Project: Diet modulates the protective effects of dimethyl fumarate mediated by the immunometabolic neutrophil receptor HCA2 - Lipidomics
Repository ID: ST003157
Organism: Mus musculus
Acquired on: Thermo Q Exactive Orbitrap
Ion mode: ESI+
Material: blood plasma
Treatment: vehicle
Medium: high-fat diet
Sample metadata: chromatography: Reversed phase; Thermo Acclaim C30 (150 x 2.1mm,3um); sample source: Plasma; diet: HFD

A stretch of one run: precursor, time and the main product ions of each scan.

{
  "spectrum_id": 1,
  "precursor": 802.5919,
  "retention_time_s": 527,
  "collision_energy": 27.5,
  "ions": {"86.097": 11,"91.948": 9,"91.954": 11,"104.108": 5,"184.074": 100,"713.399": 6}
}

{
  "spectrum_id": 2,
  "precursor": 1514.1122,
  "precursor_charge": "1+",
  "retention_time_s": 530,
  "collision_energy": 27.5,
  "ions": {"125.000": 3,"184.074": 100}
}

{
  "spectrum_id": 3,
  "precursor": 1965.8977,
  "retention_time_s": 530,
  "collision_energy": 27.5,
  "ions": {"146.982": 7,"184.074": 100,"198.089": 6,"507.814": 4,"526.325": 2,"599.509": 6,"621.486": 48,"622.497": 5,"745.480": 18,"782.577": 8,"783.580": 2,"804.551": 18,"1593.665": 4,"1618.388": 3}
}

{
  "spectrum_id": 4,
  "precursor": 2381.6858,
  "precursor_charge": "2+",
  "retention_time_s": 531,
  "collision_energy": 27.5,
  "ions": {"599.507": 8,"621.487": 100,"622.488": 24,"647.509": 15,"745.480": 63,"746.486": 18,"771.499": 12,"804.553": 90,"805.560": 26,"830.578": 16,"1609.368": 7,"2577.149": 8,"3302.964": 8,"4654.020": 8}
}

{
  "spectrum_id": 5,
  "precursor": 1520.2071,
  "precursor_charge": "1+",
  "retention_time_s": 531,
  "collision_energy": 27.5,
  "ions": {"116.776": 2,"125.000": 5,"184.074": 100,"323.077": 2,"656.000": 3,"992.363": 3,"1034.696": 2,"1513.037": 2}
}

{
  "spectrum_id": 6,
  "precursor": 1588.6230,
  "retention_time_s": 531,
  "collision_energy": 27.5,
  "ions": {"125.000": 3,"146.982": 6,"184.074": 100,"621.488": 13,"622.490": 15,"623.495": 6,"745.479": 5,"746.486": 6,"747.484": 3,"804.552": 4,"805.560": 3,"806.565": 4}
}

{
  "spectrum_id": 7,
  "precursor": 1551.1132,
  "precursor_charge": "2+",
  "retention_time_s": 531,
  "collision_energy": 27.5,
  "ions": {"263.718": 39,"496.999": 40,"621.490": 100,"622.498": 61,"636.111": 52,"782.585": 56,"783.585": 71,"804.550": 69,"808.582": 61,"1153.667": 55,"1402.217": 67,"1450.128": 62,"2301.719": 62}
}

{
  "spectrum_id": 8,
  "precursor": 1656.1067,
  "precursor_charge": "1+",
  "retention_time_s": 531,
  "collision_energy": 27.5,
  "ions": {"116.840": 4,"118.826": 4,"141.850": 4,"157.041": 4,"171.818": 4,"174.569": 5,"184.074": 100,"252.557": 5,"335.226": 6,"424.492": 7,"734.136": 9}
}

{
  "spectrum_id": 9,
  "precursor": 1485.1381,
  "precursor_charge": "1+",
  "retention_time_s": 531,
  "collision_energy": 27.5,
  "ions": {"125.000": 4,"180.017": 3,"181.935": 3,"184.074": 100,"377.816": 4,"385.449": 3,"410.940": 3,"531.754": 3,"572.528": 4,"643.905": 3}
}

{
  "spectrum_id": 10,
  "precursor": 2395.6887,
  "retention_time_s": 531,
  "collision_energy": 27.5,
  "ions": {"184.074": 53,"198.089": 14,"621.488": 100,"622.491": 42,"623.492": 18,"647.501": 23,"648.513": 15,"745.478": 45,"746.484": 33,"771.505": 18,"804.558": 27,"805.560": 20,"862.466": 12,"862.637": 12}
}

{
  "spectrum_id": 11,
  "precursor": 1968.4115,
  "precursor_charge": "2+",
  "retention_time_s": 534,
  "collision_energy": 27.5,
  "ions": {"621.487": 76,"622.491": 50,"623.495": 12,"745.482": 46,"746.485": 37,"782.572": 100,"783.574": 37,"784.585": 8,"804.554": 70,"805.558": 51,"806.562": 18,"808.589": 18,"1564.138": 13,"1590.146": 11}
}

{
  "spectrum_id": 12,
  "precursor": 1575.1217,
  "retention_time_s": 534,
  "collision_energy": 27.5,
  "ions": {"125.000": 3,"146.982": 5,"184.074": 100,"185.077": 4,"198.089": 2,"478.331": 2,"526.331": 3,"621.488": 25,"622.492": 3,"745.482": 10,"782.577": 4,"804.552": 10}
}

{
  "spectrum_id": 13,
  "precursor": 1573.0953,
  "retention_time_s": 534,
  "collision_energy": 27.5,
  "ions": {"125.000": 4,"184.074": 100,"185.078": 5}
}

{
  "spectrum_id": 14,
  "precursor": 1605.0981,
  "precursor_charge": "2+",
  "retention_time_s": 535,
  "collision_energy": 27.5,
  "ions": {"361.989": 12,"478.334": 39,"504.349": 15,"526.331": 100,"527.336": 28,"704.242": 18,"836.498": 21,"939.687": 12,"1113.972": 10,"1200.817": 11,"1213.829": 56,"1214.330": 26,"1523.230": 12,"1605.092": 41}
}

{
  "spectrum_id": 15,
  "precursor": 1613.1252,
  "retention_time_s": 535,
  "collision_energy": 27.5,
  "ions": {"146.982": 49,"184.074": 42,"198.090": 15,"621.487": 100,"622.490": 62,"647.504": 80,"648.506": 59,"745.484": 28,"746.487": 23,"771.490": 32,"772.505": 17,"804.558": 17,"830.569": 17,"831.580": 24}
}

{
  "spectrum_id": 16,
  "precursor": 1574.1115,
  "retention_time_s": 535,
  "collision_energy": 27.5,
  "ions": {"125.000": 3,"184.074": 100,"185.077": 10,"1411.531": 2}
}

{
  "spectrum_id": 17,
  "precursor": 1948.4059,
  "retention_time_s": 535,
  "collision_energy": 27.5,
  "ions": {"184.074": 100,"185.079": 4,"312.466": 3,"323.465": 3,"324.174": 3,"347.437": 3,"347.728": 3,"359.441": 3,"376.324": 3,"603.336": 3,"621.489": 9,"738.134": 3,"804.553": 5,"1822.585": 4}
}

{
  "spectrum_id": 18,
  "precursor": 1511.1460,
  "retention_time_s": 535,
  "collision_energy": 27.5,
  "ions": {"133.516": 5,"136.667": 5,"184.074": 100,"189.081": 5,"223.309": 4,"257.724": 5,"275.315": 5,"571.443": 6,"717.704": 5,"1096.872": 5,"1354.940": 6}
}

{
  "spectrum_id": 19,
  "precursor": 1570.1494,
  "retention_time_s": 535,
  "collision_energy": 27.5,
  "ions": {"125.000": 5,"163.203": 2,"184.074": 100,"185.077": 26,"186.079": 18,"212.491": 2,"239.728": 3,"373.810": 3,"704.752": 4,"1001.994": 4,"1055.289": 4,"1195.736": 4,"1219.796": 4,"1247.701": 4}
}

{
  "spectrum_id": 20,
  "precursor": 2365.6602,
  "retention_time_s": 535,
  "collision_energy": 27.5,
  "ions": {"184.074": 100,"185.077": 8,"198.089": 6,"478.330": 4,"526.335": 4,"550.879": 4,"621.490": 11,"745.482": 4,"782.568": 5,"783.578": 6,"804.560": 6,"843.029": 4,"903.724": 4,"1483.065": 4}
}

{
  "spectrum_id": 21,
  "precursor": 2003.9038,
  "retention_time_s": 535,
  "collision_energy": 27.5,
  "ions": {"146.983": 25,"184.073": 22,"198.090": 10,"599.505": 11,"621.488": 100,"622.489": 25,"647.501": 58,"648.513": 17,"745.482": 38,"771.497": 19,"804.556": 35,"805.560": 11,"830.578": 18,"1971.274": 8}
}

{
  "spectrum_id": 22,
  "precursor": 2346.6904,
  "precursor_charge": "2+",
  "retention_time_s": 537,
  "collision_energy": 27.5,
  "ions": {"446.273": 5,"621.492": 8,"622.496": 5,"782.571": 100,"783.572": 24,"796.573": 5,"804.557": 12,"805.571": 4,"808.580": 7,"1391.552": 5,"1436.638": 5,"1564.123": 18,"1565.159": 9,"2421.532": 5}
}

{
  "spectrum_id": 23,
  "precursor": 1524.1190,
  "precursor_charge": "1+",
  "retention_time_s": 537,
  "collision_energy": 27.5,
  "ions": {"125.000": 4,"184.074": 100,"782.572": 3}
}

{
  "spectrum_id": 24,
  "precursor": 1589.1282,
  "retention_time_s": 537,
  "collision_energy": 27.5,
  "ions": {"125.000": 3,"146.982": 4,"184.074": 100,"185.077": 3,"198.090": 3,"621.487": 9,"622.490": 6,"647.504": 3,"745.478": 3,"782.568": 2,"804.552": 3}
}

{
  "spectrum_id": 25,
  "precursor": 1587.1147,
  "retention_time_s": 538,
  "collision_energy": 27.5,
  "ions": {"146.982": 31,"184.074": 24,"198.089": 5,"313.275": 5,"489.239": 3,"599.506": 9,"600.511": 6,"621.487": 100,"622.491": 61,"623.485": 2,"745.480": 42,"746.482": 21,"804.555": 23,"805.561": 18}
}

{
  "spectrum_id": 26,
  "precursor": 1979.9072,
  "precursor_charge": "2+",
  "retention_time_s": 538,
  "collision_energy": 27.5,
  "ions": {"599.509": 10,"621.488": 100,"622.492": 38,"623.495": 10,"647.500": 24,"745.479": 71,"746.484": 32,"771.497": 17,"782.571": 41,"783.577": 10,"804.553": 100,"805.559": 47,"808.589": 9,"830.570": 22}
}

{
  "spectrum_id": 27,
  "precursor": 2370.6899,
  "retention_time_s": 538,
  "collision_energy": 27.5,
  "ions": {"184.074": 100,"198.090": 11,"621.488": 70,"622.492": 36,"623.492": 12,"647.506": 11,"745.481": 33,"746.478": 18,"747.484": 6,"771.498": 6,"782.571": 6,"804.554": 29,"805.557": 16,"830.565": 6}
}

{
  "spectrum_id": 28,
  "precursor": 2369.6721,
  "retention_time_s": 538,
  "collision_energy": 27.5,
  "ions": {"184.074": 65,"185.078": 5,"198.089": 14,"313.275": 7,"489.239": 4,"599.505": 7,"621.488": 100,"622.493": 35,"647.504": 8,"745.481": 39,"746.483": 18,"783.575": 4,"804.554": 47,"805.557": 22}
}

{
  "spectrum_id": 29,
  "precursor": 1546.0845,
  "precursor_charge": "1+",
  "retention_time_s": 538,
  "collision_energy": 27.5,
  "ions": {"125.000": 3,"146.982": 5,"184.074": 100,"507.771": 2,"507.902": 2,"621.487": 21,"745.479": 4,"782.577": 5,"804.559": 5,"1200.302": 2}
}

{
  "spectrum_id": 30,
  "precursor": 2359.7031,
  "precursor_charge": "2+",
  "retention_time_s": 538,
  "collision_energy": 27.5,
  "ions": {"488.023": 10,"621.488": 49,"622.498": 23,"706.573": 10,"745.476": 37,"746.480": 12,"782.572": 100,"783.584": 31,"804.558": 60,"805.555": 40,"808.592": 39,"809.602": 11,"1565.133": 14,"2382.595": 12}
}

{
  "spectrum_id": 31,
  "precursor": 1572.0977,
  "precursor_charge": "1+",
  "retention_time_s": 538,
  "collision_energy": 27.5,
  "ions": {"125.000": 4,"146.982": 2,"184.074": 100,"647.502": 11,"771.505": 3,"830.572": 3}
}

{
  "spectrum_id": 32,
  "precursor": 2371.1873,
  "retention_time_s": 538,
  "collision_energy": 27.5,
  "ions": {"184.074": 100,"198.090": 11,"621.488": 57,"622.492": 25,"623.495": 8,"647.502": 11,"648.508": 6,"745.481": 26,"746.476": 13,"771.500": 7,"782.576": 5,"804.555": 25,"805.548": 15,"830.566": 7}
}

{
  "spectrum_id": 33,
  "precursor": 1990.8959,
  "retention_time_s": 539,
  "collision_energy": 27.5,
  "ions": {"146.982": 24,"184.074": 23,"198.089": 9,"489.238": 8,"599.510": 8,"621.487": 100,"622.491": 28,"647.504": 23,"648.508": 8,"745.481": 39,"771.498": 13,"804.553": 34,"805.557": 11,"830.569": 10}
}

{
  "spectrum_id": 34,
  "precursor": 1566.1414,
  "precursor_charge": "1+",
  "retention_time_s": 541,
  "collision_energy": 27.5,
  "ions": {"125.000": 3,"184.074": 100,"758.571": 2}
}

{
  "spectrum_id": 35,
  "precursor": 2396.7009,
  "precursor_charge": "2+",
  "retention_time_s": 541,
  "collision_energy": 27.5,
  "ions": {"597.489": 31,"621.486": 41,"622.491": 16,"647.503": 87,"648.507": 37,"721.483": 18,"745.484": 29,"771.495": 63,"772.499": 21,"780.561": 38,"804.555": 51,"805.562": 23,"830.568": 100,"831.573": 26}
}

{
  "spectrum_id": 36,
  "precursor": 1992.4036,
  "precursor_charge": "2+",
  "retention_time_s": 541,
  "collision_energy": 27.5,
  "ions": {"597.485": 42,"621.485": 66,"622.490": 21,"647.502": 100,"648.507": 30,"721.487": 28,"745.478": 48,"746.485": 17,"771.498": 52,"780.552": 49,"804.555": 72,"805.556": 19,"830.571": 88,"831.576": 33}
}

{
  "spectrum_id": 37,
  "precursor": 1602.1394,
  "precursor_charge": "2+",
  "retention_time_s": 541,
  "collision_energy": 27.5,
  "ions": {"437.166": 29,"597.492": 53,"621.485": 59,"647.507": 89,"648.508": 83,"655.750": 25,"721.473": 29,"746.484": 26,"752.656": 27,"771.499": 79,"782.581": 45,"804.548": 40,"830.567": 100,"831.574": 33}
}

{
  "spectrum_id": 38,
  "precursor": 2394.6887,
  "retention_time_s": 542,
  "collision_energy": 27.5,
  "ions": {"184.074": 100,"198.090": 21,"288.136": 21,"621.487": 63,"628.216": 23,"647.506": 83,"657.824": 23,"706.904": 23,"721.496": 26,"745.485": 61,"804.555": 31,"830.569": 37,"1176.359": 30,"1238.899": 29}
}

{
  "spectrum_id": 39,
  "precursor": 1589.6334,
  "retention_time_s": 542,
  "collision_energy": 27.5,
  "ions": {"125.000": 3,"146.982": 6,"184.074": 100,"198.089": 2,"597.490": 5,"598.494": 3,"647.503": 8,"648.507": 6,"721.486": 2,"771.501": 3,"782.580": 2}
}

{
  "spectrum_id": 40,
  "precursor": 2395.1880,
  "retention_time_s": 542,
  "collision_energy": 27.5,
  "ions": {"184.074": 100,"204.469": 17,"206.623": 19,"505.349": 27,"621.488": 71,"647.506": 85,"648.514": 29,"771.496": 48,"804.555": 56,"981.841": 24,"1314.718": 27,"2122.415": 30}
}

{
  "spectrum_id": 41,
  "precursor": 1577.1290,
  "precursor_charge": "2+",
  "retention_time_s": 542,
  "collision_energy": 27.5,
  "ions": {"575.498": 34,"597.492": 81,"598.495": 40,"599.497": 42,"621.489": 73,"647.509": 100,"648.503": 37,"721.482": 47,"745.482": 44,"771.497": 59,"780.557": 94,"782.563": 36,"804.552": 55,"830.558": 46}
}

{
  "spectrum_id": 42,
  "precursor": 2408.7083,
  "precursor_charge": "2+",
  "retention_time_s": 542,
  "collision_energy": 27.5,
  "ions": {"347.203": 49,"431.359": 49,"524.896": 58,"634.150": 64,"647.504": 79,"768.008": 78,"830.577": 78,"989.269": 69,"2330.260": 94,"2410.732": 79,"4278.822": 100}
}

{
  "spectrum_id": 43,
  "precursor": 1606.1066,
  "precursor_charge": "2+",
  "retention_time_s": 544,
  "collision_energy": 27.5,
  "ions": {"237.459": 48,"433.242": 60,"911.913": 66,"1155.719": 72,"1289.439": 73,"1290.505": 72,"2608.020": 100,"2994.691": 87}
}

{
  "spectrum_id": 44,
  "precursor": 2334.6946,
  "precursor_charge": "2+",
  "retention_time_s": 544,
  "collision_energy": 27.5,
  "ions": {"575.506": 15,"597.487": 61,"598.491": 19,"621.484": 21,"647.506": 24,"721.480": 42,"722.479": 18,"771.495": 11,"780.553": 100,"781.555": 39,"782.570": 13,"804.556": 16,"805.562": 13,"830.569": 20}
}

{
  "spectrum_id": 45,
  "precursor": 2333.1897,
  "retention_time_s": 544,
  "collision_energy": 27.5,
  "ions": {"184.074": 100,"198.089": 19,"399.671": 7,"459.329": 8,"494.945": 7,"575.507": 15,"597.488": 59,"621.490": 21,"647.506": 18,"721.481": 28,"771.498": 11,"780.550": 41,"781.562": 16,"804.543": 9}
}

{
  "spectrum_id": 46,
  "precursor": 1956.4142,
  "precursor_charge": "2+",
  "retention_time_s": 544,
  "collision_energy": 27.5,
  "ions": {"575.500": 25,"597.487": 81,"598.489": 29,"647.502": 44,"721.478": 56,"722.484": 24,"758.577": 19,"771.502": 28,"780.552": 100,"781.558": 43,"782.572": 19,"804.558": 16,"830.566": 26,"3093.040": 16}
}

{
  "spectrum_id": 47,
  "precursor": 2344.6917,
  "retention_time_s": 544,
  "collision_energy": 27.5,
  "ions": {"184.074": 100,"198.089": 19,"255.458": 18,"300.099": 18,"462.695": 17,"478.333": 20,"597.485": 30,"721.479": 29,"886.377": 22,"1047.921": 21,"1062.936": 21,"1106.438": 21,"1984.606": 26,"1985.293": 24}
}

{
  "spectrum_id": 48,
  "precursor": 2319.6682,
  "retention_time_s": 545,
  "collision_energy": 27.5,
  "ions": {"184.074": 100,"185.077": 10,"198.089": 27,"478.336": 22,"502.333": 29,"503.335": 11,"575.507": 12,"597.490": 22,"721.483": 25,"758.568": 11,"777.553": 11,"780.557": 27,"1157.336": 11,"1182.329": 10}
}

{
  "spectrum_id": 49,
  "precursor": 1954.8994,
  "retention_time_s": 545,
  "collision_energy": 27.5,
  "ions": {"146.982": 44,"184.073": 43,"334.860": 13,"454.475": 17,"597.487": 100,"598.489": 21,"621.488": 35,"647.502": 47,"648.508": 20,"721.483": 59,"780.554": 55,"781.587": 18,"804.558": 32,"830.562": 28}
}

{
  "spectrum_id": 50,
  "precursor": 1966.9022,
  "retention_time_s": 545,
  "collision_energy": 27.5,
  "ions": {"137.181": 29,"146.981": 76,"184.074": 100,"428.284": 54,"588.246": 55,"621.499": 82,"647.511": 51,"798.063": 64,"826.797": 51,"1530.050": 58}
}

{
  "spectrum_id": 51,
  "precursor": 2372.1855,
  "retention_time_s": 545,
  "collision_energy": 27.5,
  "ions": {"184.073": 100,"191.818": 24,"238.419": 24,"303.703": 25,"344.053": 29,"367.361": 29,"428.643": 31,"647.508": 42,"670.474": 36,"716.300": 34,"974.379": 39,"1683.146": 56,"2179.276": 45}
}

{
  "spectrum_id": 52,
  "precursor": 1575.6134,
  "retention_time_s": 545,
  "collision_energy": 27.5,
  "ions": {"126.695": 11,"130.833": 11,"146.982": 19,"156.929": 13,"173.335": 14,"184.074": 100,"231.528": 17,"256.170": 16,"258.795": 16,"284.636": 17,"296.203": 18,"321.191": 16,"813.804": 23,"1260.864": 25}
}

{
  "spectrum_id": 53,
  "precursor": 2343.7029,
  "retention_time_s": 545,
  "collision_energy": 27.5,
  "ions": {"184.073": 100,"299.994": 23,"338.184": 23,"341.801": 23,"403.853": 24,"443.926": 22,"474.791": 30,"518.987": 27,"526.333": 29,"527.109": 31,"594.560": 32,"639.303": 28,"1259.062": 30,"1486.649": 32}
}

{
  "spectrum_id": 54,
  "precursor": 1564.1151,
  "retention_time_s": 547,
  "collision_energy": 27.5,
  "ions": {"125.000": 3,"146.982": 8,"184.074": 100,"198.089": 3,"597.487": 8,"598.493": 3,"623.508": 3,"647.500": 3,"721.475": 4,"722.489": 2,"780.550": 4}
}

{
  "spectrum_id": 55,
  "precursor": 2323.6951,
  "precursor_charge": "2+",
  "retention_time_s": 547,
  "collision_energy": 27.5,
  "ions": {"575.512": 18,"576.509": 12,"597.487": 70,"598.491": 44,"647.501": 12,"721.479": 58,"722.484": 31,"758.577": 26,"780.553": 100,"781.557": 60,"782.562": 23,"808.587": 14,"830.572": 12,"831.576": 11}
}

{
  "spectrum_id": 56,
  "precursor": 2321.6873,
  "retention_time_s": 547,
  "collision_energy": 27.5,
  "ions": {"184.074": 48,"198.090": 24,"575.509": 31,"576.507": 9,"597.487": 100,"598.497": 21,"621.488": 13,"647.505": 26,"721.481": 81,"722.486": 21,"745.477": 10,"771.503": 12,"780.556": 92,"781.562": 25}
}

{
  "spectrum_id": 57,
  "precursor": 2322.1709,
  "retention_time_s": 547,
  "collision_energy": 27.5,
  "ions": {"184.074": 36,"198.090": 16,"575.506": 27,"576.508": 8,"597.486": 100,"598.489": 30,"647.502": 24,"648.504": 7,"721.480": 59,"722.481": 24,"771.496": 13,"780.554": 83,"781.557": 31,"830.570": 8}
}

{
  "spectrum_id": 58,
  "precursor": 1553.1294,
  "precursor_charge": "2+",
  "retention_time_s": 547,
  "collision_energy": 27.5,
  "ions": {"478.332": 21,"502.331": 37,"575.508": 28,"597.485": 66,"598.488": 64,"647.505": 29,"721.481": 89,"722.487": 31,"758.570": 38,"759.583": 20,"780.555": 100,"781.558": 46,"830.571": 19,"1553.114": 21}
}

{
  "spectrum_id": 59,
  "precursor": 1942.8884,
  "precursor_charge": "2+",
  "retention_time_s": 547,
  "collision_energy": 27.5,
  "ions": {"575.506": 21,"597.486": 80,"598.491": 25,"647.502": 26,"648.507": 10,"721.480": 59,"722.483": 20,"771.495": 13,"780.553": 100,"781.554": 32,"830.567": 22,"831.575": 11,"1090.011": 5,"1538.122": 6}
}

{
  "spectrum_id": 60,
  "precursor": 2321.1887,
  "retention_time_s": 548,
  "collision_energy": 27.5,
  "ions": {"184.074": 31,"198.089": 15,"465.240": 10,"575.503": 29,"597.489": 100,"598.491": 19,"621.489": 13,"647.507": 18,"721.480": 64,"722.488": 15,"780.553": 78,"781.558": 16,"804.553": 10,"830.572": 10}
}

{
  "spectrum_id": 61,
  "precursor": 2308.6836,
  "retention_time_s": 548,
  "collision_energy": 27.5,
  "ions": {"184.074": 73,"198.089": 20,"502.330": 15,"575.506": 31,"597.488": 100,"598.493": 27,"621.484": 26,"721.481": 76,"722.481": 14,"745.481": 11,"758.576": 9,"780.555": 99,"781.554": 24,"2106.460": 9}
}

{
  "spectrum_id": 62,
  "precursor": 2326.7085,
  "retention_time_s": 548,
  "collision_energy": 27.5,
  "ions": {"184.074": 100,"185.077": 6,"198.089": 3,"219.706": 2,"359.255": 2,"464.553": 2,"502.334": 3,"597.485": 4,"598.483": 3,"759.575": 5,"763.423": 2,"800.507": 3}
}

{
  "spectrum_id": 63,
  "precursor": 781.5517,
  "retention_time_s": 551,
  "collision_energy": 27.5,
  "ions": {"67.055": 2,"81.070": 2,"86.097": 29,"87.100": 5,"95.086": 4,"146.982": 100,"147.986": 5,"184.074": 14,"575.505": 2,"576.508": 18,"597.486": 6,"598.491": 42,"722.484": 8,"781.557": 3}
}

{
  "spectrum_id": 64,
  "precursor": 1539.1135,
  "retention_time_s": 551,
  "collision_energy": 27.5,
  "ions": {"146.982": 100,"184.074": 18,"198.089": 11,"441.236": 2,"465.237": 5,"575.505": 30,"576.509": 14,"597.487": 100,"598.490": 50,"599.496": 2,"721.480": 51,"722.483": 28,"780.554": 46,"781.556": 27}
}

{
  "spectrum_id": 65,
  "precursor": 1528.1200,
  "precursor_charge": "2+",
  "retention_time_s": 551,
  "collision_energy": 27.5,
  "ions": {"478.331": 30,"502.331": 94,"503.335": 21,"575.505": 30,"597.487": 74,"598.490": 31,"721.481": 62,"722.483": 26,"758.572": 46,"759.573": 20,"780.552": 100,"781.555": 47,"1149.345": 20,"1528.120": 30}
}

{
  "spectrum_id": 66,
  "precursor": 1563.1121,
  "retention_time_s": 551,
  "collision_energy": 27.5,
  "ions": {"146.982": 39,"184.074": 100,"575.509": 15,"597.489": 50,"598.491": 10,"621.488": 22,"623.504": 9,"647.505": 15,"721.481": 20,"722.488": 7,"745.487": 8,"771.490": 8,"780.558": 25,"830.577": 6}
}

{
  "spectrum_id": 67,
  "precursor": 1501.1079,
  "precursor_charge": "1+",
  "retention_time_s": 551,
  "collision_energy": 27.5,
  "ions": {"113.210": 3,"125.000": 3,"136.258": 3,"184.074": 100,"185.077": 5,"292.708": 4,"302.093": 3,"327.671": 3,"544.612": 3,"565.272": 3,"759.586": 5}
}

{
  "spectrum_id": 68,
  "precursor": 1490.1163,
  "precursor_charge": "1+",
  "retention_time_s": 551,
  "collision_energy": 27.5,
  "ions": {"112.008": 3,"169.160": 3,"184.074": 100,"195.962": 3,"350.923": 3,"758.585": 4,"1027.439": 4,"1095.869": 4}
}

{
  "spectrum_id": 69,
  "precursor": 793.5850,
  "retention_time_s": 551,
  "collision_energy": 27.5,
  "ions": {"86.097": 4,"91.948": 7,"91.954": 13,"184.074": 100,"185.077": 17,"186.079": 9}
}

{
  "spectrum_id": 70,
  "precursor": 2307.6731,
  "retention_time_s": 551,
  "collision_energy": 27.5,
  "ions": {"184.074": 78,"198.089": 65,"478.327": 55,"502.331": 83,"503.336": 23,"575.507": 45,"597.487": 100,"598.485": 24,"649.426": 25,"721.478": 38,"780.562": 53,"1157.333": 27,"1169.336": 27,"1169.839": 24}
}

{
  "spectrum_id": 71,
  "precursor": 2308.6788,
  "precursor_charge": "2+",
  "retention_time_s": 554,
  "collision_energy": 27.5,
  "ions": {"575.506": 12,"597.487": 62,"598.491": 20,"623.503": 15,"721.480": 56,"722.484": 19,"747.497": 12,"780.554": 100,"781.557": 37,"782.555": 6,"806.570": 20,"807.570": 8,"1538.116": 8,"1539.126": 8}
}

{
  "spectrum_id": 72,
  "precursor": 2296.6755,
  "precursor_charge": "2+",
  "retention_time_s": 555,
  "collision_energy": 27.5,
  "ions": {"575.507": 12,"576.511": 2,"597.487": 58,"598.491": 13,"721.481": 57,"722.484": 12,"772.593": 4,"780.554": 100,"781.556": 22,"1538.119": 9,"1539.127": 5}
}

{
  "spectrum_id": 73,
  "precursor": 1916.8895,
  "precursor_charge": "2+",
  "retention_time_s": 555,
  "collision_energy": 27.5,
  "ions": {"465.242": 2,"575.505": 15,"576.511": 3,"597.487": 62,"598.489": 16,"721.480": 55,"722.484": 17,"772.587": 3,"780.554": 100,"781.556": 30,"782.557": 4,"1538.109": 6,"1539.091": 4}
}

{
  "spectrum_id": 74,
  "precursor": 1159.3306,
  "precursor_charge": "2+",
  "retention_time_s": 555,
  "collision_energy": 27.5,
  "ions": {"198.089": 3,"465.240": 4,"575.505": 25,"576.507": 7,"597.487": 100,"598.491": 28,"721.353": 3,"721.481": 71,"722.485": 19,"780.554": 81,"781.557": 24}
}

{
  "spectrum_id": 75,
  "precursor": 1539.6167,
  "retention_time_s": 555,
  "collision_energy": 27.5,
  "ions": {"125.000": 3,"146.982": 64,"184.074": 100,"198.090": 8,"575.506": 14,"576.509": 11,"597.487": 56,"598.491": 38,"599.494": 4,"721.480": 25,"722.484": 20,"780.553": 21,"781.557": 20,"782.562": 4}
}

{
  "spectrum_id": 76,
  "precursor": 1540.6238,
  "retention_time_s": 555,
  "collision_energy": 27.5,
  "ions": {"125.000": 3,"146.982": 6,"184.074": 100,"198.089": 3,"502.330": 2,"597.487": 4,"598.490": 4,"782.568": 2}
}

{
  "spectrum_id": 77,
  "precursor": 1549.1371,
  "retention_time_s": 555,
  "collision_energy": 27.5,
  "ions": {"125.000": 4,"146.982": 3,"184.074": 100,"185.077": 6,"198.089": 3,"502.334": 3,"575.509": 2,"597.492": 2}
}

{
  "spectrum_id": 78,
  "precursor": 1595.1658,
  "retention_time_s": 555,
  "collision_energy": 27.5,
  "ions": {"125.000": 4,"184.074": 100,"185.077": 15,"186.078": 5,"198.089": 5,"478.333": 2,"502.329": 5}
}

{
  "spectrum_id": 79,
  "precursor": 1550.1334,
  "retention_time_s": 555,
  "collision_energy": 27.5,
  "ions": {"125.000": 4,"146.982": 5,"184.074": 100,"185.078": 8,"186.079": 2,"198.089": 4,"507.777": 3,"575.511": 3,"590.232": 2,"597.488": 10,"621.491": 3,"721.481": 6,"780.560": 5,"1125.473": 3}
}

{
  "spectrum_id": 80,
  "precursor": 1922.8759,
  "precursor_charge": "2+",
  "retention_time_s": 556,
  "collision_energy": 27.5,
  "ions": {"502.335": 23,"597.490": 43,"598.494": 29,"623.505": 25,"721.478": 53,"722.489": 30,"758.572": 100,"759.575": 47,"780.552": 78,"781.557": 59,"784.589": 44,"785.595": 27,"806.571": 23,"1164.318": 23}
}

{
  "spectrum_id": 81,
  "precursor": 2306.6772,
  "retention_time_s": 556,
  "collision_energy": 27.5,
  "ions": {"168.250": 5,"184.074": 100,"198.089": 7,"410.046": 6,"444.219": 7,"466.153": 7,"502.333": 12,"575.508": 9,"597.487": 24,"598.493": 13,"721.486": 11,"780.554": 17,"781.563": 10,"820.522": 8}
}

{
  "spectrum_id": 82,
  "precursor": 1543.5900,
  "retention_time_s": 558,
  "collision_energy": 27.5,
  "ions": {"125.000": 3,"184.074": 100,"185.077": 6}
}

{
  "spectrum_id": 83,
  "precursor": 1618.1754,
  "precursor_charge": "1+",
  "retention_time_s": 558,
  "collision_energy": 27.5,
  "ions": {"125.000": 3,"184.074": 100,"198.089": 2,"784.586": 2}
}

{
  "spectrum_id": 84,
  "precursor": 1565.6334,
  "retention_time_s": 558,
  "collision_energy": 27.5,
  "ions": {"146.982": 51,"184.074": 100,"597.487": 33,"598.490": 23,"623.503": 32,"624.506": 25,"721.480": 15,"722.483": 13,"747.496": 16,"748.499": 12,"780.553": 14,"781.559": 11,"806.570": 12,"807.573": 11}
}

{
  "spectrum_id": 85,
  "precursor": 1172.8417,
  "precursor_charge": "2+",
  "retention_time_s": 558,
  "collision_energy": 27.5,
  "ions": {"575.506": 25,"597.487": 100,"598.490": 27,"601.523": 11,"623.503": 50,"624.507": 15,"721.481": 56,"722.483": 21,"747.497": 31,"748.507": 11,"780.555": 69,"781.556": 27,"806.570": 29,"807.573": 12}
}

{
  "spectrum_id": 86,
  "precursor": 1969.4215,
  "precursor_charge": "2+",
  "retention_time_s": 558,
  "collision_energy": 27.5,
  "ions": {"575.501": 11,"597.488": 49,"598.490": 16,"601.523": 14,"623.502": 79,"624.505": 23,"721.480": 41,"722.484": 15,"747.496": 59,"748.501": 16,"780.553": 64,"781.557": 26,"806.569": 100,"807.571": 29}
}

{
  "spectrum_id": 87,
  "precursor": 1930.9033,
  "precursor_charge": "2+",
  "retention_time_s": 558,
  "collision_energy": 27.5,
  "ions": {"575.506": 15,"597.487": 73,"598.491": 20,"623.504": 21,"624.509": 5,"721.481": 63,"722.481": 21,"747.496": 14,"780.554": 100,"781.557": 36,"782.558": 6,"806.570": 23,"807.576": 6,"1538.125": 6}
}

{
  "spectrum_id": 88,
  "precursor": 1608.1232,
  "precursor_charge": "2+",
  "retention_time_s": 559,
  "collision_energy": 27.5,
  "ions": {"241.633": 18,"288.874": 20,"380.084": 21,"502.330": 50,"597.489": 33,"598.496": 26,"623.506": 65,"721.480": 32,"747.497": 47,"780.571": 36,"781.564": 33,"784.584": 100,"823.569": 28,"2000.240": 29}
}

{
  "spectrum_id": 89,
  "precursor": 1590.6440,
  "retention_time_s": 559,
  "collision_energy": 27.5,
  "ions": {"146.982": 60,"184.074": 98,"198.090": 9,"597.488": 9,"601.521": 23,"602.522": 5,"623.503": 100,"624.505": 19,"647.503": 5,"721.477": 6,"747.495": 46,"748.499": 10,"806.569": 40,"807.576": 7}
}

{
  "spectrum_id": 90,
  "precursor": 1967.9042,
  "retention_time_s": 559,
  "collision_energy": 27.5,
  "ions": {"146.982": 94,"184.074": 100,"198.089": 49,"502.332": 36,"575.507": 35,"597.483": 97,"601.520": 28,"623.500": 87,"624.507": 26,"721.477": 87,"747.502": 38,"780.551": 76,"781.564": 27,"806.574": 48}
}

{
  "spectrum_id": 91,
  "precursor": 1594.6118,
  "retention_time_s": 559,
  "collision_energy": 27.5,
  "ions": {"125.000": 3,"146.982": 2,"184.074": 100,"185.077": 11,"186.078": 2,"198.089": 2}
}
